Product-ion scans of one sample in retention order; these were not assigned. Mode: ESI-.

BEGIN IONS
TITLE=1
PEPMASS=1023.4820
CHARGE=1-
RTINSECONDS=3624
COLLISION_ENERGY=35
780.283 8
781.502 10
894.672 7
895.503 50
896.564 100
963.654 6
981.578 4
1006.348 9
1007.533 33
END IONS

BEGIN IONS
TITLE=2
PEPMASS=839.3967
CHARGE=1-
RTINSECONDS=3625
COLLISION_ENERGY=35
479.742 8
480.396 8
497.409 5
498.331 6
505.383 17
507.427 22
625.576 7
680.487 5
706.438 84
723.888 5
724.488 100
END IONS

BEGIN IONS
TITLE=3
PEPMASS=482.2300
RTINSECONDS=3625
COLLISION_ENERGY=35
146.970 12
164.061 32
184.152 6
212.200 4
228.172 100
229.151 7
234.978 16
245.199 20
263.146 28
273.158 6
276.121 6
311.365 4
317.166 6
349.283 36
366.286 11
393.277 15
410.401 7
438.277 31
446.208 7
464.294 8
END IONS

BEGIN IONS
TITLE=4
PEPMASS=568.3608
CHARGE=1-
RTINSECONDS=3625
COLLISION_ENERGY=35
508.495 100
532.102 9
END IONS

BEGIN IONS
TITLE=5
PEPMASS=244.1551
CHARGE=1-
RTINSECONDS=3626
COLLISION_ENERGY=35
84.985 11
130.044 46
182.220 6
200.180 100
226.138 6
END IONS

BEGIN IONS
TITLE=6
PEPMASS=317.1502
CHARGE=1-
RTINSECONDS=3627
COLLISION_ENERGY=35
130.103 6
144.099 7
188.056 58
203.099 27
273.151 100
299.291 20
END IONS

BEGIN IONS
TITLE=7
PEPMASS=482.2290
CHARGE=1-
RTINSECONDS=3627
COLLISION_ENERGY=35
147.042 5
164.075 60
228.112 100
235.035 9
236.012 9
245.159 21
263.125 38
273.226 11
276.078 5
349.298 32
366.336 8
406.442 4
420.273 5
436.318 6
438.426 24
446.040 16
464.184 8
END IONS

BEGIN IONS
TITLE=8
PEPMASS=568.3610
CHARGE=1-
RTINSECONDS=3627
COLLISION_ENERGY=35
508.449 100
532.277 4
END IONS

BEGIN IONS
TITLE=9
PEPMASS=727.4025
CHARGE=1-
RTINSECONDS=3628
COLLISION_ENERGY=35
267.070 5
287.060 7
345.179 11
395.324 7
401.341 43
438.886 8
439.496 100
514.432 5
515.329 5
582.440 33
586.545 17
634.250 4
671.352 15
681.217 5
683.431 10
699.480 5
707.242 5
709.821 11
END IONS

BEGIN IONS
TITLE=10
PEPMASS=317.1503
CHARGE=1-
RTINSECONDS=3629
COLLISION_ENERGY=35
130.057 5
144.049 7
188.042 56
203.115 22
273.165 100
299.283 22
END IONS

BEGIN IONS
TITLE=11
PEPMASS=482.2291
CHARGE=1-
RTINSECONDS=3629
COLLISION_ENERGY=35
146.989 9
164.056 46
184.972 5
217.135 5
228.083 100
235.074 9
263.164 26
273.105 9
311.122 4
316.146 6
317.107 6
349.331 29
366.368 9
393.330 6
438.267 17
446.191 12
END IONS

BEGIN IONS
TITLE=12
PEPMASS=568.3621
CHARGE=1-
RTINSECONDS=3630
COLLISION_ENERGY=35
508.495 100
END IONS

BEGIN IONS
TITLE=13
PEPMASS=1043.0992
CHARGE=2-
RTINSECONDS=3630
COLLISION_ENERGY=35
790.160 8
823.414 17
841.376 8
865.096 8
867.251 8
871.985 14
921.229 11
923.822 8
930.609 8
936.499 6
945.037 16
945.796 36
949.911 7
966.827 9
994.362 7
1013.992 12
1021.437 13
1022.361 100
1023.264 21
1025.644 8
1034.505 22
1992.055 22
END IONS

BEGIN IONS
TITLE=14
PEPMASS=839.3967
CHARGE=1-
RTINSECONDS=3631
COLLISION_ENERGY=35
327.308 9
415.387 11
480.171 6
507.433 5
706.337 15
707.495 14
724.394 100
725.454 34
END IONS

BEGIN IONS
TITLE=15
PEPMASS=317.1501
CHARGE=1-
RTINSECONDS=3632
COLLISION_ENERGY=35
129.979 6
144.064 9
188.112 62
203.016 23
235.075 5
273.164 100
299.218 31
END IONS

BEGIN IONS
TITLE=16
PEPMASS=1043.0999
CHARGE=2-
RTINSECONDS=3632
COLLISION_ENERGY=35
823.005 21
823.666 9
840.472 13
857.222 13
872.208 18
897.230 8
913.261 10
921.312 12
924.379 9
930.041 18
936.423 11
938.761 21
945.389 44
949.517 14
967.210 10
1000.299 10
1013.871 9
1021.113 31
1022.308 100
1023.167 30
1034.570 45
1129.661 8
END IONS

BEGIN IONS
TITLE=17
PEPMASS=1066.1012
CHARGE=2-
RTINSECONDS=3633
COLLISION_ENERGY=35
409.483 4
541.756 14
622.441 5
678.702 5
906.068 100
918.765 5
939.211 14
1019.554 7
1021.640 6
1022.911 42
1031.441 12
1048.769 17
1885.925 5
1947.156 6
1967.743 11
1972.554 4
1978.267 10
END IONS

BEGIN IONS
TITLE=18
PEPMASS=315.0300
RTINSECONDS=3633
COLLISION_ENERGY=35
235.080 100
297.216 4
END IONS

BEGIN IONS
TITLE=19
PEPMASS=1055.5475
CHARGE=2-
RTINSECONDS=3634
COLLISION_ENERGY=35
1011.740 71
1033.771 100
END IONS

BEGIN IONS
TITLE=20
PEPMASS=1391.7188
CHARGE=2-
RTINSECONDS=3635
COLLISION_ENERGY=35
863.537 32
960.469 96
961.623 22
1106.567 28
1120.950 24
1129.591 47
1130.212 43
1203.593 17
1309.762 17
1370.723 27
1371.342 21
1374.413 47
1579.756 14
1659.754 25
1660.863 15
1676.789 37
1677.897 15
1787.924 15
1804.905 100
1805.925 49
1822.813 17
1823.827 15
END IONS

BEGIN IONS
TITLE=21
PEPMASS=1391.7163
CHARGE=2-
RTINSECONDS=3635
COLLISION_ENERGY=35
863.548 36
960.470 84
961.553 49
1106.490 38
1107.649 16
1121.316 33
1129.982 100
1130.656 34
1204.066 25
1309.799 26
1362.351 22
1371.243 61
1373.948 24
1374.894 37
1659.703 25
1660.770 33
1676.689 27
1677.781 50
1804.861 59
1805.886 90
1806.915 38
1823.849 16
END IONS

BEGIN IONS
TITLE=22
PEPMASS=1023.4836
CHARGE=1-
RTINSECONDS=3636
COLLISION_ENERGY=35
779.398 17
834.668 5
894.513 100
979.385 4
1005.517 40
END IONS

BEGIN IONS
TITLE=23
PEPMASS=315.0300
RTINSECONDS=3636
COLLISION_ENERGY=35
235.069 100
236.070 5
END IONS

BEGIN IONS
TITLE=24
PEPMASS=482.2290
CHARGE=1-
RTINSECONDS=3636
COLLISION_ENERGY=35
147.013 11
164.051 60
165.113 16
228.228 100
229.246 60
235.256 13
236.261 20
245.149 10
263.215 18
264.260 38
276.291 11
316.980 15
349.304 28
350.268 20
366.318 15
367.376 19
393.106 11
439.081 32
439.868 11
446.892 13
448.227 65
465.287 16
END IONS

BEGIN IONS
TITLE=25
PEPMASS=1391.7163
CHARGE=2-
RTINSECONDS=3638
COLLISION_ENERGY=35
863.575 23
960.443 88
961.533 35
1088.587 15
1106.462 28
1129.813 100
1138.905 12
1195.280 19
1203.691 15
1309.374 17
1361.810 12
1370.914 33
1373.963 20
1374.738 32
1579.864 14
1659.721 26
1676.803 35
1677.845 23
1787.790 14
1804.812 87
1805.820 44
1822.821 14
END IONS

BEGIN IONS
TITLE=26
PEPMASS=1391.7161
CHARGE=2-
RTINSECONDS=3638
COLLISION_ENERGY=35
863.459 32
960.489 89
961.583 33
1088.492 15
1106.521 26
1120.891 15
1129.847 100
1130.745 36
1195.112 18
1309.757 17
1371.079 34
1371.721 14
1374.547 36
1579.740 17
1659.934 23
1660.872 20
1676.796 24
1677.809 29
1787.747 16
1804.851 73
1805.823 76
1806.834 30
END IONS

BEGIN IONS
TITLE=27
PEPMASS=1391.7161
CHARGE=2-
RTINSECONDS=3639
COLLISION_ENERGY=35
863.633 31
960.544 83
1071.496 8
1088.527 19
1106.510 28
1129.549 89
1202.652 9
1203.613 13
1251.168 24
1287.210 13
1309.344 10
1370.669 29
1374.125 47
1579.796 13
1659.777 25
1676.812 43
1786.991 13
1787.952 9
1804.904 100
1822.703 10
1884.832 9
1902.844 9
END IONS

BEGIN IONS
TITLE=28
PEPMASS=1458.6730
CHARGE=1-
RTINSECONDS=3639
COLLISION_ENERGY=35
510.292 37
630.603 10
640.379 89
735.559 18
777.548 35
825.502 8
947.658 15
1151.569 100
1221.652 17
1244.648 45
1312.635 10
1338.368 5
1344.518 5
1362.947 5
1364.517 62
1414.698 61
1440.578 18
1441.346 6
END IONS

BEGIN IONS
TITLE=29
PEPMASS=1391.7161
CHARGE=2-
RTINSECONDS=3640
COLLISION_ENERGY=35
960.457 55
961.518 54
1107.526 14
1121.535 22
1130.264 100
1195.903 13
1251.897 16
1309.850 16
1362.494 13
1371.482 36
1374.600 17
1375.377 34
1580.802 14
1659.663 15
1660.666 19
1661.905 13
1676.711 16
1677.942 29
1804.887 33
1805.884 56
1806.821 53
1807.861 12
END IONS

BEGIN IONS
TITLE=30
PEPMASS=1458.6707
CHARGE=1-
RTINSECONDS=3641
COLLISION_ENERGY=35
510.312 38
640.504 79
735.444 26
777.418 25
807.714 10
825.405 13
843.386 5
845.190 5
903.303 9
1133.562 4
1151.493 100
1221.399 34
1244.168 6
1244.804 28
1274.632 10
1303.670 13
1312.664 17
1344.578 9
1364.786 90
1414.620 87
1436.325 4
1440.664 24
END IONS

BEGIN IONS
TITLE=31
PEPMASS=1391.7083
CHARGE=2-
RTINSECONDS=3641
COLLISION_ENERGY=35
863.540 25
960.617 86
961.574 43
1088.577 19
1106.512 26
1121.071 21
1121.739 21
1129.918 69
1130.676 24
1310.091 23
1362.113 18
1370.927 46
1374.605 38
1580.954 18
1659.664 25
1660.788 24
1676.716 21
1677.871 38
1788.873 20
1804.823 42
1805.919 100
1806.919 42
END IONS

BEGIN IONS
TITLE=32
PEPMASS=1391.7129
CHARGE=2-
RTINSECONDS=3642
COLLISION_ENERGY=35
863.586 27
960.530 85
961.565 32
1106.524 31
1121.358 25
1129.835 100
1195.286 25
1203.782 17
1309.309 22
1361.933 13
1362.624 17
1370.733 19
1371.348 17
1373.988 18
1374.765 29
1659.993 33
1676.742 39
1677.794 19
1787.847 17
1804.897 84
1805.897 54
1822.905 17
END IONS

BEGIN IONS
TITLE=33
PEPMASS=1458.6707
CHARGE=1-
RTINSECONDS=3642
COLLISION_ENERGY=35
510.310 30
640.455 73
641.379 20
735.396 16
777.483 36
778.508 16
825.372 17
903.661 7
1133.615 11
1151.452 100
1152.521 61
1221.701 37
1244.596 28
1245.531 27
1274.595 8
1313.088 21
1313.837 12
1364.491 59
1365.592 46
1414.666 78
1415.695 46
1436.741 21
END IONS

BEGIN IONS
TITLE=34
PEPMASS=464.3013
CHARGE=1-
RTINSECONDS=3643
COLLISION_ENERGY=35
278.142 10
372.256 10
378.204 6
391.861 5
396.042 5
402.477 41
403.260 4
418.497 24
420.397 100
421.484 5
426.436 8
428.371 37
429.451 10
446.316 35
447.358 8
END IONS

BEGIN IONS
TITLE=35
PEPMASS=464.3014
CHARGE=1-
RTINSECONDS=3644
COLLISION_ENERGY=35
335.035 7
374.438 8
384.156 9
392.330 4
400.345 19
402.479 100
403.480 12
406.301 6
418.440 10
420.429 88
421.347 13
426.228 8
428.123 46
434.952 4
443.458 4
446.312 47
447.343 10
END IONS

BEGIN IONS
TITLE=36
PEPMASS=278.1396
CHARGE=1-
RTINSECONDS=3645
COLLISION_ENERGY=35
129.967 100
146.958 23
164.080 35
234.125 20
260.318 5
END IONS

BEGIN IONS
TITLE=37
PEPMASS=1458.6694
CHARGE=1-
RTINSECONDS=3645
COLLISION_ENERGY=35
510.288 33
640.362 50
654.724 4
735.503 38
777.487 48
810.320 12
825.262 13
843.458 4
947.472 6
1133.656 5
1151.533 85
1218.469 5
1221.441 29
1244.672 42
1274.492 4
1312.817 12
1364.509 100
1414.602 97
END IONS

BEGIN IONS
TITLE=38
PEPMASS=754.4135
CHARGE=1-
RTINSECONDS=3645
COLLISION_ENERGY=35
271.060 7
339.233 8
367.382 5
385.195 8
428.292 32
439.426 100
586.462 14
637.441 7
683.515 5
711.074 6
711.885 5
718.375 6
END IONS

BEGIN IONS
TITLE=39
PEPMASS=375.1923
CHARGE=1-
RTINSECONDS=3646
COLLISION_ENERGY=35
242.152 5
260.153 100
261.191 5
331.183 10
357.364 5
END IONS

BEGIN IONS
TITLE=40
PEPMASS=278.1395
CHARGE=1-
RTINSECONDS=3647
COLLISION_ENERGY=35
129.982 100
146.942 26
163.989 35
234.173 20
END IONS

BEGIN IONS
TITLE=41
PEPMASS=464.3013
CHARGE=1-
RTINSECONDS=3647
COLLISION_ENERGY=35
400.434 11
402.435 100
418.250 5
419.848 7
420.457 35
428.277 15
446.417 49
END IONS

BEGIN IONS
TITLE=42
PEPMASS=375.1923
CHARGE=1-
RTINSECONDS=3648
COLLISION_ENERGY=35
114.031 5
242.208 4
244.068 4
260.138 100
261.169 6
331.219 9
357.295 5
END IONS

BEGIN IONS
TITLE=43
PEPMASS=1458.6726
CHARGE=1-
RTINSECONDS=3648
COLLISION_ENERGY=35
510.328 58
640.473 100
641.485 37
735.555 17
736.515 12
777.574 27
825.446 10
1151.500 98
1152.341 81
1152.990 11
1184.663 10
1221.620 30
1222.526 26
1244.719 20
1245.673 15
1287.643 17
1313.760 14
1364.527 55
1365.601 37
1382.452 11
1414.566 91
1415.469 48
END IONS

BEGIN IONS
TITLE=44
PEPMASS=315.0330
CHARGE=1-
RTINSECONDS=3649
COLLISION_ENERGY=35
235.021 100
236.182 4
END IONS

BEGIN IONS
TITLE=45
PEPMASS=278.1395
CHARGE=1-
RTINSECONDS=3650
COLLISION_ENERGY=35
130.015 100
146.975 25
164.058 35
234.238 18
END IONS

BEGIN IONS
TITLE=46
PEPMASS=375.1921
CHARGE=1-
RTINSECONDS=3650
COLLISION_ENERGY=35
113.933 5
242.178 6
260.117 100
261.232 7
331.218 9
357.316 4
END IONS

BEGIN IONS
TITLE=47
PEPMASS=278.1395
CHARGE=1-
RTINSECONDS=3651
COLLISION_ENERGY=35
130.010 100
131.050 12
147.015 24
148.038 4
164.008 29
165.108 5
234.174 20
235.246 6
END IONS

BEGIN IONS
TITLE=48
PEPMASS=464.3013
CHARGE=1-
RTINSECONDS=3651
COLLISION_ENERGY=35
400.300 11
401.361 20
402.405 100
403.443 91
420.355 30
421.430 29
429.184 8
446.394 30
447.414 32
END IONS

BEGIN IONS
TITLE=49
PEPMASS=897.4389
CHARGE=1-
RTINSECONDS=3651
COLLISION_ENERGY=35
293.215 6
473.430 7
538.225 12
555.654 5
556.423 4
764.385 58
782.422 100
END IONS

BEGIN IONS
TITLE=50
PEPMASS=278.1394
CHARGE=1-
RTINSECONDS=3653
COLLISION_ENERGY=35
130.025 100
131.032 12
146.941 25
164.021 33
165.107 6
234.174 19
235.188 5
END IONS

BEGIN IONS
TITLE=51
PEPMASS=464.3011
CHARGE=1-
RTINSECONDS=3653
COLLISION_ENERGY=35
400.428 13
401.291 7
402.343 100
403.471 77
420.457 18
421.398 17
446.366 29
447.358 16
END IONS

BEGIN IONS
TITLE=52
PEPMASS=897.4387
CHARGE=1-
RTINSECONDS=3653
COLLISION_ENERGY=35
293.197 11
432.341 5
473.326 7
538.353 14
555.316 6
648.524 7
738.553 5
764.404 58
782.475 100
END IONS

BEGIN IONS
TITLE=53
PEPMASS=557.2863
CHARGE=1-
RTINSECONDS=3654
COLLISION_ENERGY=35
278.144 100
END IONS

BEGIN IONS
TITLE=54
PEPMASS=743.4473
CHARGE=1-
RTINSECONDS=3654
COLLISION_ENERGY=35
289.168 5
379.143 5
382.376 4
433.314 5
441.831 7
447.175 4
458.322 7
464.190 100
500.320 6
572.521 10
628.331 8
651.393 8
653.138 5
658.336 17
667.472 9
699.406 19
707.375 4
715.188 9
720.104 5
END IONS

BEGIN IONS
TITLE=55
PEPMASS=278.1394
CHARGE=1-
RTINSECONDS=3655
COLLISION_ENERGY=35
129.985 100
131.101 12
146.971 25
148.019 4
163.994 29
165.070 5
234.144 20
235.207 6
END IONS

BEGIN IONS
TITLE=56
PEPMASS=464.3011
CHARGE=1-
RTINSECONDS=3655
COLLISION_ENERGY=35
400.407 10
401.472 11
402.380 100
403.494 78
421.513 17
429.337 5
446.370 30
447.430 21
END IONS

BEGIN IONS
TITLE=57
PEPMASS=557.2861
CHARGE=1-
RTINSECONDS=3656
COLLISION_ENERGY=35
278.160 100
END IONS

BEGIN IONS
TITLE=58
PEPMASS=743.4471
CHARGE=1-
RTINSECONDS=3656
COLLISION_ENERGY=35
463.775 9
464.435 100
611.447 15
612.310 4
699.406 13
724.832 10
END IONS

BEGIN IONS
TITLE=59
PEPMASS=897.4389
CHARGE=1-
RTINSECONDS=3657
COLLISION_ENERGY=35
276.145 4
293.173 9
432.229 7
473.391 5
538.298 6
555.302 9
556.396 4
648.445 5
738.410 4
764.432 44
782.406 100
END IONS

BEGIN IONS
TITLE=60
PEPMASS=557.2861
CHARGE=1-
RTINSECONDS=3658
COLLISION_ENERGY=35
278.144 100
END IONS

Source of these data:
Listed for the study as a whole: food metagenome, blank sample
Mass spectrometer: LTQ-FT (Thermo Fisher Scientific)
Run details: organism: food metagenome; food: Cheese (Parmesan)
Title: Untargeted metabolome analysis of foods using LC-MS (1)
